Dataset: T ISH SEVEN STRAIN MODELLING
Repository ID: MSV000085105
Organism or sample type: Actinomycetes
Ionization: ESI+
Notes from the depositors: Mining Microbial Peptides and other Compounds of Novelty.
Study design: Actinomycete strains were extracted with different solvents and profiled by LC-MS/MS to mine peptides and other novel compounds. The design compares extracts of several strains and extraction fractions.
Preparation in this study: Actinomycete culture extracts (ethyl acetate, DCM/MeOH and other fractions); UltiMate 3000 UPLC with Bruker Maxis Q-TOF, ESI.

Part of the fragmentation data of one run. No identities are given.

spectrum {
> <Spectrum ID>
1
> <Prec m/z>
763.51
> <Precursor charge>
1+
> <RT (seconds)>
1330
# m/z (Th)	relative abundance
201.67	2.38
201.95	15.31
201.99	4.80
202.03	55.32
202.11	16.06
221.36	100.00
251.95	2.60
268.90	2.55
294.28	3.17
294.31	10.25
294.34	45.02
312.03	2.84
332.00	18.19
348.14	2.75
359.50	3.74
359.70	3.75
359.89	2.35
363.84	3.33
463.25	8.28
507.27	61.67
508.28	11.88
561.87	5.58
630.41	3.52
750.07	3.67
763.52	12.16
}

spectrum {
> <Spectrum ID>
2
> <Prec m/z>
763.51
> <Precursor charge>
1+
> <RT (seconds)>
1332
# m/z (Th)	relative abundance
201.86	2.58
201.94	15.52
202.02	54.44
202.07	3.14
202.11	16.15
215.71	2.56
221.37	100.00
255.63	2.37
292.82	2.74
294.19	3.27
294.32	41.99
312.03	3.06
332.00	18.16
334.60	2.47
363.85	3.80
463.25	6.39
507.28	48.29
508.28	9.03
559.15	3.11
561.09	3.77
561.47	3.97
561.85	5.43
763.51	8.06
}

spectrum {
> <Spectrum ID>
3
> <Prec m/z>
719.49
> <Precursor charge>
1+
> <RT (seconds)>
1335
# m/z (Th)	relative abundance
196.58	8.97
196.61	8.00
196.63	3.54
196.66	31.84
196.71	4.58
196.74	8.30
196.76	4.24
201.95	15.71
202.01	4.54
202.03	56.01
202.05	3.64
202.12	17.94
221.32	2.82
221.33	2.71
221.37	100.00
221.40	3.26
230.77	2.68
294.30	45.70
294.33	10.66
294.35	4.83
331.98	18.19
359.48	2.66
359.67	4.14
363.85	4.80
419.22	4.43
431.67	2.65
463.25	56.49
464.25	9.64
559.52	3.09
559.91	3.95
560.29	3.47
561.05	3.23
561.83	7.51
562.22	3.70
608.15	2.71
719.49	13.04
}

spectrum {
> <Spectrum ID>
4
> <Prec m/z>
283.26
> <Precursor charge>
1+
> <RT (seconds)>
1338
# m/z (Th)	relative abundance
73.57	12.51
83.00	4.92
87.38	3.38
87.40	5.64
87.42	2.62
89.55	2.68
95.09	3.37
140.51	2.67
175.08	2.27
182.78	2.67
182.85	2.13
183.06	3.27
183.49	3.84
196.53	2.65
196.56	4.78
196.57	8.01
196.61	8.13
196.65	30.27
196.70	5.88
196.73	9.08
196.81	2.66
200.04	2.74
201.86	3.85
201.95	15.66
202.00	3.02
202.03	53.76
202.11	15.80
221.37	100.00
245.92	2.32
266.68	2.87
273.25	2.25
283.26	19.58
}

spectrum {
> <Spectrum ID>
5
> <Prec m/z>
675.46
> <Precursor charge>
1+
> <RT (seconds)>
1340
# m/z (Th)	relative abundance
196.57	10.40
196.60	8.53
196.63	4.14
196.65	31.81
196.70	5.11
196.73	10.04
196.75	3.42
200.09	2.67
200.25	2.43
201.95	14.61
202.03	55.22
202.11	16.16
202.20	2.29
221.34	100.00
274.00	2.30
284.39	2.29
291.56	2.57
294.26	43.26
294.28	16.59
294.37	2.93
310.05	2.77
331.98	18.25
332.90	2.50
342.46	2.30
349.85	2.70
358.29	2.35
419.22	36.08
420.23	7.23
429.20	2.31
485.28	2.37
490.37	2.38
559.53	3.25
561.05	3.31
561.45	3.02
561.83	5.79
562.21	2.95
}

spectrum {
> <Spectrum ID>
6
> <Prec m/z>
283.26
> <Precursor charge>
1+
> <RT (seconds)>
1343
# m/z (Th)	relative abundance
73.57	14.05
82.99	5.67
83.88	2.72
87.40	5.97
95.08	5.86
120.21	2.69
164.91	2.33
183.49	3.18
184.20	2.59
196.57	9.67
196.65	33.37
196.73	10.00
201.95	14.77
202.03	56.69
221.36	100.00
254.11	2.61
283.26	20.08
}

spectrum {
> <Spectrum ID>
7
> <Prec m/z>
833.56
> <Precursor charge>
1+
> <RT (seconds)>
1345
# m/z (Th)	relative abundance
221.36	100.00
251.67	2.51
253.10	2.53
271.10	2.85
294.20	3.10
294.24	5.51
294.27	46.14
294.33	3.90
331.99	18.42
359.46	3.97
359.65	3.09
423.87	2.80
507.28	4.43
551.30	67.68
552.30	13.88
559.88	3.30
560.06	3.27
561.04	4.74
561.80	6.63
623.33	5.51
626.68	2.49
745.51	5.55
786.59	7.01
786.91	2.59
809.36	3.57
}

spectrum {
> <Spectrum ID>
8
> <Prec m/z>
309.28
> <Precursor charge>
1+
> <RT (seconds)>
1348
# m/z (Th)	relative abundance
83.00	5.15
87.40	7.23
87.43	4.08
95.08	3.63
106.96	2.42
109.10	3.23
140.25	2.83
147.12	2.95
171.71	2.74
183.27	2.61
183.48	3.46
193.94	2.39
196.56	4.31
196.57	10.58
196.60	6.80
196.65	34.62
196.70	5.52
196.73	10.28
201.95	16.98
202.04	57.23
202.12	13.94
204.27	2.61
221.32	5.84
221.35	100.00
227.06	2.47
233.49	2.64
271.18	2.43
294.25	3.21
294.30	6.51
294.33	48.49
}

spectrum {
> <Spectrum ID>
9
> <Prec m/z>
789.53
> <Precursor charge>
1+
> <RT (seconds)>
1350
# m/z (Th)	relative abundance
221.34	100.00
221.38	2.43
221.40	2.62
275.23	2.28
283.35	2.79
294.17	3.13
294.26	8.78
294.31	44.31
294.34	11.30
312.03	3.26
331.98	18.74
359.06	2.38
359.65	3.61
363.84	2.81
373.03	2.60
382.92	2.35
408.17	2.93
419.23	3.56
463.25	11.56
507.28	89.75
508.28	20.87
560.26	3.29
561.79	5.16
579.30	6.23
593.31	5.68
621.35	2.60
635.36	4.13
701.48	5.44
786.60	8.89
789.53	8.88
}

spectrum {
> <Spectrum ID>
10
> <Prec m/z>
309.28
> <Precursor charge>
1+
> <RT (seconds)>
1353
# m/z (Th)	relative abundance
78.08	2.31
81.29	2.37
82.99	7.17
87.40	7.02
87.41	2.29
87.43	4.43
91.05	4.69
95.08	5.88
109.10	2.69
113.50	2.41
117.50	2.21
121.10	3.24
133.10	4.01
135.12	2.67
143.63	2.42
183.48	2.98
196.56	4.91
196.57	9.43
196.60	8.51
196.65	32.84
196.70	5.15
196.73	9.04
196.82	3.23
197.07	2.54
201.95	16.39
202.03	55.62
202.11	17.44
221.35	100.00
265.93	2.28
268.67	2.89
294.32	48.10
294.35	6.36
}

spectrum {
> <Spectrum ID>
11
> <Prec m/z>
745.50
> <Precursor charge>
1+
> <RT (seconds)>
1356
# m/z (Th)	relative abundance
196.55	3.95
196.57	9.76
196.60	7.56
196.65	31.74
196.70	6.15
196.73	10.75
196.78	2.82
196.81	2.99
201.95	17.68
202.03	54.74
202.12	15.69
202.20	3.12
207.50	2.41
221.35	100.00
262.45	2.62
294.25	6.67
294.28	47.05
294.35	2.47
312.03	5.06
331.97	19.87
358.46	3.00
419.22	6.10
463.25	74.41
464.25	14.62
535.27	7.78
549.28	4.12
559.88	3.08
561.03	4.14
561.41	2.96
561.79	5.64
585.18	2.73
592.64	2.61
657.45	3.27
670.69	2.47
745.50	8.66
}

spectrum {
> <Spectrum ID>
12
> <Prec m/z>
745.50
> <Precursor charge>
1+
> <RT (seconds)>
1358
# m/z (Th)	relative abundance
196.56	3.61
196.57	10.64
196.60	8.20
196.65	31.71
196.70	5.75
196.73	10.06
201.91	2.86
201.95	14.97
202.03	54.20
202.07	3.11
202.11	14.21
221.35	100.00
256.95	2.41
263.75	2.62
284.84	2.60
294.30	46.92
312.03	4.26
319.64	2.69
320.60	2.89
325.52	2.35
331.99	18.32
359.45	3.05
363.85	3.80
388.62	2.40
397.01	2.77
419.22	5.49
463.25	66.85
464.25	11.29
535.27	5.42
549.29	4.03
559.87	3.39
560.24	2.91
561.02	4.61
561.79	5.89
657.46	3.83
745.50	5.80
}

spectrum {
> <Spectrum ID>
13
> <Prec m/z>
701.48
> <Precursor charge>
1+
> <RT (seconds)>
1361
# m/z (Th)	relative abundance
196.57	9.64
196.60	7.68
196.65	32.91
196.68	3.17
196.70	6.27
196.73	11.04
201.95	15.70
202.00	2.51
202.03	55.52
202.12	15.41
221.35	100.00
229.31	2.53
271.27	3.17
294.30	48.07
294.33	5.83
294.79	2.38
312.04	3.34
331.98	18.96
333.91	2.72
343.88	2.79
359.64	3.21
363.85	3.22
373.67	2.75
419.22	59.91
420.23	8.97
468.89	2.39
491.24	5.18
505.26	4.06
516.97	3.79
559.86	4.31
561.01	3.24
561.78	6.29
562.17	3.20
613.43	5.52
701.48	13.55
}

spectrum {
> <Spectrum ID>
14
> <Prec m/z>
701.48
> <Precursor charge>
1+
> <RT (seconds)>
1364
# m/z (Th)	relative abundance
183.48	3.08
196.50	2.93
196.55	3.86
196.57	10.59
196.60	8.09
196.65	30.20
196.67	6.87
196.70	5.99
196.73	7.04
196.78	3.26
201.95	15.81
202.03	55.27
202.12	13.93
202.38	3.08
220.03	2.70
221.32	5.08
221.34	100.00
221.37	5.94
294.34	48.32
331.99	18.91
358.07	2.65
358.27	3.10
359.45	4.23
359.65	3.51
363.85	4.36
375.20	5.06
393.21	2.68
419.22	52.05
420.23	7.98
491.24	4.54
559.49	3.50
561.41	3.70
561.79	5.22
562.17	4.06
613.42	3.14
701.48	11.99
}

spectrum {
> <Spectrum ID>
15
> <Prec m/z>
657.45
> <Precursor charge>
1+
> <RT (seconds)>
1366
# m/z (Th)	relative abundance
183.47	3.40
196.55	4.82
196.57	9.04
196.60	5.75
196.65	33.15
196.71	2.75
196.73	11.38
201.95	13.73
202.03	56.69
202.11	16.17
202.26	3.29
208.25	2.39
221.36	100.00
231.45	2.52
267.32	2.65
294.33	35.40
312.03	3.52
331.98	19.47
363.72	2.12
363.85	4.67
375.20	40.82
376.20	3.64
444.24	2.25
447.21	4.04
492.71	2.64
524.78	2.36
559.85	3.63
560.23	2.97
560.99	2.20
561.77	4.62
657.45	14.89
}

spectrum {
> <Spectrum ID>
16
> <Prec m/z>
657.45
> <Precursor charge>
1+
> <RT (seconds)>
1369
# m/z (Th)	relative abundance
173.09	2.50
196.57	9.45
196.60	7.28
196.65	32.23
196.67	2.04
196.70	7.10
196.73	9.73
201.95	14.86
202.03	56.84
202.11	13.95
202.20	2.84
221.37	100.00
248.02	2.37
249.16	2.48
251.38	2.78
277.71	2.22
294.27	5.56
294.31	48.90
294.36	4.77
312.03	3.41
332.00	18.93
359.45	3.51
359.64	3.58
375.20	35.60
376.20	3.62
448.84	2.42
483.61	2.19
559.85	2.87
561.79	4.72
562.17	4.06
657.45	12.99
}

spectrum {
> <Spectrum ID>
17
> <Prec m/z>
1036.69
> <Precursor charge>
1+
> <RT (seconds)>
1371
# m/z (Th)	relative abundance
294.32	11.99
294.35	5.39
332.00	5.59
370.26	2.01
395.26	2.39
441.27	10.71
465.33	3.11
483.34	5.49
536.34	3.43
554.35	7.75
560.40	2.68
561.79	2.02
572.36	2.31
578.41	4.36
596.43	9.42
649.43	2.05
659.47	3.39
667.44	18.35
677.48	5.30
685.45	100.00
695.49	8.61
774.50	2.76
786.58	2.45
790.57	2.16
792.51	4.82
808.58	7.90
810.53	2.08
859.59	2.19
877.60	8.25
887.58	4.35
905.59	14.78
923.60	15.60
1000.67	5.94
}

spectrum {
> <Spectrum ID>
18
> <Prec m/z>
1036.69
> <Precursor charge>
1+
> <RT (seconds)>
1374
# m/z (Th)	relative abundance
294.30	2.83
294.33	12.24
331.99	4.80
395.27	2.48
441.27	10.38
465.33	3.45
483.34	4.91
536.34	3.32
554.35	7.28
560.40	2.65
578.42	4.66
596.43	10.55
659.48	2.99
667.44	17.29
677.48	4.39
685.45	100.00
695.49	8.98
774.50	2.98
790.57	2.12
792.51	5.35
808.58	8.06
810.52	2.17
859.58	2.55
877.60	7.94
887.58	5.49
905.59	15.54
923.60	17.82
990.68	2.03
1000.67	6.34
}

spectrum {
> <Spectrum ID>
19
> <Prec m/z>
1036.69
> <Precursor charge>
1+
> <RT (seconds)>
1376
# m/z (Th)	relative abundance
294.32	25.32
331.98	9.95
352.25	3.24
370.26	4.87
395.26	3.24
441.27	11.62
465.33	4.18
483.34	7.84
554.35	11.72
555.35	4.26
561.77	3.19
578.41	6.33
596.43	13.44
597.43	5.02
659.48	3.30
667.44	13.79
668.44	6.96
677.48	4.89
685.45	100.00
686.45	51.42
695.49	9.98
696.50	5.92
786.58	4.25
792.50	4.51
808.58	8.03
809.58	7.76
877.60	8.56
878.60	7.31
887.59	4.15
888.59	4.98
905.59	15.36
906.60	13.20
923.61	13.73
924.61	12.73
1000.67	3.37
1001.66	4.35
}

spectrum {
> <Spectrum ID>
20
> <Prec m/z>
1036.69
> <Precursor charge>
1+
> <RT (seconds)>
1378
# m/z (Th)	relative abundance
294.31	21.45
294.34	3.98
331.98	7.62
395.26	2.85
441.27	12.68
465.33	3.96
483.34	6.89
536.34	2.79
554.35	9.20
555.35	2.78
572.36	2.78
578.41	4.42
596.42	12.61
597.43	4.11
659.48	3.41
667.44	14.49
668.44	4.60
677.48	5.65
685.45	100.00
686.45	28.98
695.50	7.41
696.49	3.42
786.59	3.51
792.51	5.80
808.58	7.43
809.57	3.67
859.59	2.57
877.60	8.18
878.60	3.91
887.58	4.90
905.59	16.78
906.60	7.84
923.61	13.53
924.61	6.11
1000.67	3.99
1001.66	2.76
}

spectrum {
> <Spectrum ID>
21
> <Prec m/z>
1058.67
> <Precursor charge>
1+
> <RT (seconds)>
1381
# m/z (Th)	relative abundance
294.31	60.25
312.03	5.02
320.23	6.04
332.00	24.27
359.43	5.63
359.62	4.93
363.84	4.46
365.25	4.99
391.27	24.27
463.25	40.38
481.26	18.25
559.83	5.24
561.00	5.60
561.76	7.17
594.35	40.75
618.41	5.20
671.47	11.82
707.43	80.62
708.43	6.85
716.49	4.76
726.50	5.00
742.51	48.75
786.59	10.36
796.47	8.43
814.49	100.00
815.49	5.78
816.58	4.55
832.50	23.96
857.87	8.04
915.65	8.20
927.58	7.85
945.58	68.07
960.68	5.63
986.68	33.76
998.26	4.76
1030.67	11.14
}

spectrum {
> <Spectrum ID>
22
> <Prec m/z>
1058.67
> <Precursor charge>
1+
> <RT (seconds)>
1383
# m/z (Th)	relative abundance
294.31	68.16
294.35	6.22
312.03	6.04
332.00	23.77
359.44	4.18
359.64	4.32
363.84	5.96
375.27	4.53
391.27	25.15
437.47	3.74
455.69	3.26
463.25	37.04
481.26	16.50
559.86	4.93
561.78	7.95
562.18	4.13
585.43	3.26
594.34	35.33
671.47	15.10
707.43	71.88
742.51	46.70
743.51	3.68
786.57	10.46
809.43	4.83
814.49	100.00
815.50	8.42
832.50	24.93
857.94	6.49
903.18	3.56
915.66	6.47
927.57	4.90
945.59	66.70
946.56	4.47
960.66	6.85
986.69	36.57
1030.68	10.08
}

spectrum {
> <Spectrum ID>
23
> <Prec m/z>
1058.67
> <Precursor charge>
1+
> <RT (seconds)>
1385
# m/z (Th)	relative abundance
294.23	7.15
294.31	100.00
312.02	8.95
332.00	39.99
359.05	8.20
359.63	6.52
363.84	8.59
462.23	5.77
463.25	33.84
464.26	8.54
481.26	12.59
559.83	6.78
561.77	14.81
562.16	7.10
594.35	22.02
595.35	10.63
707.43	39.45
708.43	28.03
742.51	24.16
743.51	25.73
786.59	14.11
804.23	5.95
814.49	52.93
815.50	41.31
832.51	8.92
833.51	7.14
857.74	10.38
857.87	6.96
945.59	25.44
946.59	35.79
986.70	10.64
987.68	19.71
998.24	8.25
1030.67	6.77
1031.69	10.05
1033.39	6.12
}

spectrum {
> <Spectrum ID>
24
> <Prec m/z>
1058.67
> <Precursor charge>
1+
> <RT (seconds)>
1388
# m/z (Th)	relative abundance
294.23	6.40
294.33	100.00
294.42	5.55
332.00	38.55
359.44	7.62
359.63	8.75
360.96	6.22
363.84	9.39
391.27	6.69
425.14	5.42
463.25	13.79
464.26	5.74
559.85	6.89
561.01	8.73
561.38	6.76
561.77	13.64
594.35	8.59
707.43	14.71
708.43	16.50
742.50	13.11
743.51	17.66
786.59	12.59
809.48	8.12
814.49	20.43
815.49	34.30
832.52	6.37
833.51	7.40
857.88	13.20
879.05	6.60
916.61	5.73
928.62	5.72
945.59	9.08
946.59	18.41
971.08	7.51
987.69	15.38
1031.70	6.00
}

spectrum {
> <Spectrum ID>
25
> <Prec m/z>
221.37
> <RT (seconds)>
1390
# m/z (Th)	relative abundance
53.08	2.48
60.58	2.67
72.07	2.25
73.58	15.48
83.00	6.53
87.40	6.40
89.91	2.11
108.04	2.24
137.99	2.21
182.75	2.99
183.47	3.77
196.57	10.24
196.65	30.66
196.73	10.65
201.95	15.66
202.03	56.25
204.99	2.74
221.37	100.00
}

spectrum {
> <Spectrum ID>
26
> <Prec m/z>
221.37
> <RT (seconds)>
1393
# m/z (Th)	relative abundance
73.59	9.91
83.00	6.00
87.40	6.46
89.84	3.38
121.15	2.29
144.12	2.31
150.20	2.40
153.11	2.29
183.40	3.63
196.57	11.65
196.65	32.37
196.73	10.99
201.95	15.82
202.03	57.76
221.37	100.00
}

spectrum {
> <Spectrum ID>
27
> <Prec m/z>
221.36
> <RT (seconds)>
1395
# m/z (Th)	relative abundance
58.44	2.71
69.09	2.10
73.58	13.04
81.96	2.33
83.00	6.73
87.40	5.57
126.98	2.47
182.75	2.98
183.47	3.14
196.57	10.60
196.65	33.94
196.73	10.45
201.95	16.10
202.03	55.91
202.12	14.78
221.37	100.00
}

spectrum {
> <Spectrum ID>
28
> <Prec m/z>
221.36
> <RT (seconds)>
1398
# m/z (Th)	relative abundance
59.94	2.06
73.58	15.53
73.59	4.88
81.39	2.62
83.00	6.03
87.40	6.13
115.04	2.69
119.93	2.26
183.04	2.72
183.47	3.05
191.00	1.99
196.52	2.89
196.55	4.20
196.57	9.46
196.60	7.78
196.62	2.62
196.65	30.64
196.68	2.94
196.70	5.79
196.73	8.65
196.75	6.12
197.06	2.61
201.01	2.53
201.95	15.86
202.03	56.84
202.12	15.82
221.36	100.00
}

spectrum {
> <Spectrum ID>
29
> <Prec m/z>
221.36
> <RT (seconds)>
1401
# m/z (Th)	relative abundance
61.07	2.19
61.98	2.49
62.95	2.17
73.58	13.70
83.00	6.05
87.40	6.20
95.66	2.95
127.93	2.73
156.97	2.46
183.47	3.36
186.05	2.31
196.57	8.90
196.65	34.47
196.73	9.99
201.95	14.83
202.03	56.49
221.36	100.00
}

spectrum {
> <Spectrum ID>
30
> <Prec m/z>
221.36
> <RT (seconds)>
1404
# m/z (Th)	relative abundance
65.87	2.39
68.15	2.31
69.95	2.53
73.58	7.64
73.58	14.04
73.59	6.06
83.00	4.68
87.40	6.47
87.42	3.39
88.96	2.43
139.28	2.44
183.47	3.75
191.00	2.16
196.56	9.50
196.59	7.71
196.64	33.28
196.69	6.46
196.72	8.84
196.77	2.83
201.95	15.47
202.03	57.23
202.12	15.71
221.36	100.00
221.38	4.72
}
